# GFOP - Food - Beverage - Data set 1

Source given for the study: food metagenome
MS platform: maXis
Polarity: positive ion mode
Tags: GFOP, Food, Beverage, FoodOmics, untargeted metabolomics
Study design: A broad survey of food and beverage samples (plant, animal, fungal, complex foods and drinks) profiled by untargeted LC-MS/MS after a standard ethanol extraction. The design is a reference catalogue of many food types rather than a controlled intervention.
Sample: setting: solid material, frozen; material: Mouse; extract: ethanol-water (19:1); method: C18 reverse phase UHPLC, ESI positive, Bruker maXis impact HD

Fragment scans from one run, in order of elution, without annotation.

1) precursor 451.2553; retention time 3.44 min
peakList <- data.frame(peak_mz = c(451.256, 246.161, 245.147, 162.088, 161.108, 158.077, 140.069, 134.094, 100.076),
  y = c(100, 4, 14, 6, 5, 6, 12, 6, 12))

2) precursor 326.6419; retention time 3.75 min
peakList <- data.frame(peak_mz = c(222.096, 210.089, 193.096, 190.087, 189.086, 184.041, 180.083, 177.033, 168.081, 166.085, 166.031, 165.086, 164.085, 162.055, 161.054, 158.078, 156.079, 152.049, 139.054, 138.052, 131.051, 112.018, 110.070, 84.046),
  y = c(12, 7, 5, 7, 28, 5, 8, 5, 5, 13, 10, 5, 9, 7, 100, 4, 19, 11, 14, 62, 4, 7, 21, 6))

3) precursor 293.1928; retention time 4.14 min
peakList <- data.frame(peak_mz = c(257.116, 249.118, 248.116, 231.108, 230.106, 221.201, 220.133, 213.101, 212.096, 211.128, 207.090, 202.127, 194.085, 193.120, 193.074, 189.080, 175.064, 171.071, 157.054, 156.137, 138.127, 137.042, 133.015, 115.004, 72.082, 72.066),
  y = c(13, 14, 85, 13, 100, 6, 4, 6, 49, 4, 11, 7, 11, 7, 15, 8, 11, 7, 4, 5, 4, 4, 4, 5, 28, 4))

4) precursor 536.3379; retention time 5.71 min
peakList <- data.frame(peak_mz = c(449.323, 307.209, 185.077, 184.072, 184.019),
  y = c(4, 14, 8, 100, 3))

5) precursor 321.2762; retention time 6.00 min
peakList <- data.frame(peak_mz = c(321.277, 210.154, 209.151, 209.113, 127.070),
  y = c(17, 18, 100, 5, 5))

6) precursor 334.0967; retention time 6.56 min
peakList <- data.frame(peak_mz = c(150.061, 149.059, 105.032),
  y = c(11, 100, 24))

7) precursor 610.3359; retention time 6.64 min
peakList <- data.frame(peak_mz = c(607.401, 338.274, 337.273, 337.223, 263.235, 220.037, 184.072, 176.091, 158.079, 95.086),
  y = c(5, 21, 100, 4, 3, 14, 4, 4, 10, 5))

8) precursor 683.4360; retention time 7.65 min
peakList <- data.frame(peak_mz = c(683.436, 622.027, 546.359, 524.383, 426.331, 425.323, 342.311, 341.302, 184.075, 104.107),
  y = c(100, 4, 3, 2, 3, 7, 2, 7, 24, 4))

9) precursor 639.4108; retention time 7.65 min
peakList <- data.frame(peak_mz = c(639.408, 637.426, 636.435, 211.102, 207.064, 185.072, 184.073, 104.107),
  y = c(100, 2, 4, 2, 1, 2, 47, 2))

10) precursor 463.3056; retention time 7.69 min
peakList <- data.frame(peak_mz = c(463.304, 312.325, 294.316, 184.072),
  y = c(100, 5, 12, 4))

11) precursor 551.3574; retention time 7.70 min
peakList <- data.frame(peak_mz = c(551.356, 367.324, 185.079, 184.073, 159.066),
  y = c(100, 5, 5, 69, 4))

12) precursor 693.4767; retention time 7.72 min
peakList <- data.frame(peak_mz = c(693.479, 646.446, 644.437, 622.035, 341.307, 301.130, 185.077, 184.073, 133.098),
  y = c(100, 1, 1, 1, 2, 1, 3, 21, 1))

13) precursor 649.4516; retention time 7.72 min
peakList <- data.frame(peak_mz = c(649.452, 646.405, 509.383, 184.074, 133.086, 124.999, 86.099),
  y = c(100, 1, 1, 14, 1, 1, 1))

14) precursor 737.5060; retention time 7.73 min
peakList <- data.frame(peak_mz = c(737.507, 735.458, 479.363, 478.364, 477.359, 395.317, 342.306, 341.308, 267.266, 211.093, 193.087, 185.077, 184.073, 138.061, 137.061),
  y = c(23, 12, 7, 32, 100, 3, 3, 14, 4, 4, 4, 3, 38, 3, 24))

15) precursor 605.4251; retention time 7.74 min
peakList <- data.frame(peak_mz = c(605.425, 603.214, 602.201, 185.076, 184.073),
  y = c(100, 1, 1, 1, 20))

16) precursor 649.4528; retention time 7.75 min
peakList <- data.frame(peak_mz = c(649.453, 511.359, 509.344, 341.301, 185.078, 184.073, 169.048),
  y = c(100, 4, 4, 3, 4, 66, 2))

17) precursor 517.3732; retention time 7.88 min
peakList <- data.frame(peak_mz = c(517.373, 515.365, 184.073, 184.047),
  y = c(100, 3, 22, 4))

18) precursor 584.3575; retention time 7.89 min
peakList <- data.frame(peak_mz = c(444.346, 443.339, 342.309, 341.305, 310.314, 270.320, 267.266, 185.080),
  y = c(6, 22, 22, 100, 6, 6, 4, 9))

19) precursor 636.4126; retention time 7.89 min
peakList <- data.frame(peak_mz = c(634.421, 618.375, 497.379, 496.376, 495.367, 478.360, 477.361, 341.305, 267.267, 245.101, 211.097, 184.073, 155.009, 137.062, 125.000),
  y = c(5, 4, 4, 9, 11, 5, 13, 10, 4, 8, 4, 100, 8, 4, 4))

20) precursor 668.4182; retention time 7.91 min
peakList <- data.frame(peak_mz = c(622.027, 479.368, 478.361, 477.359, 341.305, 211.097, 184.074, 137.059),
  y = c(6, 6, 32, 100, 9, 3, 11, 19))

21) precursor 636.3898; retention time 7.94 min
peakList <- data.frame(peak_mz = c(633.445, 496.377, 495.370, 493.362, 479.360, 477.357, 392.295, 341.306, 307.299, 294.319, 246.104, 245.100, 185.076, 184.074, 155.011, 153.056, 137.060, 125.063),
  y = c(5, 5, 20, 5, 5, 24, 9, 16, 7, 8, 5, 19, 15, 100, 9, 6, 6, 5))

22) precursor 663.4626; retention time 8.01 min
peakList <- data.frame(peak_mz = c(663.467, 622.024, 524.397, 523.402, 341.303, 185.077, 184.073),
  y = c(63, 7, 4, 15, 5, 7, 100))

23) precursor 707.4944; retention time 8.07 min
peakList <- data.frame(peak_mz = c(707.495, 449.363, 341.304, 185.076, 184.073),
  y = c(100, 1, 1, 1, 11))

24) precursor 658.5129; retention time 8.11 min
peakList <- data.frame(peak_mz = c(460.289, 459.283, 353.215, 221.135, 185.075, 184.074, 177.112, 133.086, 89.061),
  y = c(6, 32, 6, 7, 9, 100, 21, 64, 17))

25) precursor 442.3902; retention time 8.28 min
peakList <- data.frame(peak_mz = c(442.388, 383.322, 184.075, 85.028),
  y = c(100, 21, 17, 54))

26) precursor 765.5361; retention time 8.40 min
peakList <- data.frame(peak_mz = c(765.537, 763.607, 623.512, 577.517, 505.401, 279.266, 186.081, 184.074),
  y = c(100, 2, 3, 2, 3, 2, 2, 22))

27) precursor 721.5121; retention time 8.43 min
peakList <- data.frame(peak_mz = c(721.511, 578.521, 577.519, 185.071, 184.074),
  y = c(100, 2, 3, 2, 21))

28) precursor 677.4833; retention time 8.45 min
peakList <- data.frame(peak_mz = c(677.483, 674.451, 239.129, 186.080, 185.077, 184.074),
  y = c(100, 1, 1, 1, 1, 11))

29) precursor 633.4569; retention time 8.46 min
peakList <- data.frame(peak_mz = c(633.458, 493.390, 185.077, 184.073),
  y = c(100, 1, 1, 13))

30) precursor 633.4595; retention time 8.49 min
peakList <- data.frame(peak_mz = c(633.459, 493.382, 353.263, 304.262, 185.076, 184.074),
  y = c(100, 2, 3, 2, 4, 47))

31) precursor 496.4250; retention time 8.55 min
peakList <- data.frame(peak_mz = c(494.573, 493.316, 283.176, 184.074, 133.088, 89.061),
  y = c(100, 24, 51, 37, 37, 28))

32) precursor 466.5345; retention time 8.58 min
peakList <- data.frame(peak_mz = c(466.536, 184.075),
  y = c(100, 4))

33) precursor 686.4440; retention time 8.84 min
peakList <- data.frame(peak_mz = c(683.438, 625.405, 547.431, 546.425, 545.421, 501.384, 342.315, 341.306, 325.278, 279.159, 267.273, 248.166, 205.124, 188.115, 187.112, 184.072, 169.102, 164.117, 163.112, 147.081, 145.102, 121.065, 119.087),
  y = c(4, 3, 9, 29, 100, 4, 5, 23, 7, 13, 4, 6, 8, 3, 10, 11, 4, 3, 17, 12, 11, 10, 3))

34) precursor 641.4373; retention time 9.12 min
peakList <- data.frame(peak_mz = c(641.437, 184.075),
  y = c(100, 6))

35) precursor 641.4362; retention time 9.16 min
peakList <- data.frame(peak_mz = c(641.436, 282.282, 184.075),
  y = c(100, 4, 5))

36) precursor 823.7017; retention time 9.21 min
peakList <- data.frame(peak_mz = c(425.353, 424.350, 423.346, 184.073),
  y = c(3, 25, 100, 24))

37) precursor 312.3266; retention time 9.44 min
peakList <- data.frame(peak_mz = c(312.328, 88.077),
  y = c(100, 13))

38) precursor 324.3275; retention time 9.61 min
peakList <- data.frame(peak_mz = c(324.328, 307.321, 306.318),
  y = c(100, 5, 18))

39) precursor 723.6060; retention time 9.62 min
peakList <- data.frame(peak_mz = c(723.604, 720.581, 587.545, 390.277, 339.291, 305.283, 292.296, 265.251, 186.079, 185.077, 184.073),
  y = c(100, 3, 4, 6, 40, 3, 2, 2, 3, 8, 55))

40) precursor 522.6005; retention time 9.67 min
peakList <- data.frame(peak_mz = c(522.599, 520.591, 381.333, 185.073, 184.074),
  y = c(100, 4, 2, 2, 26))
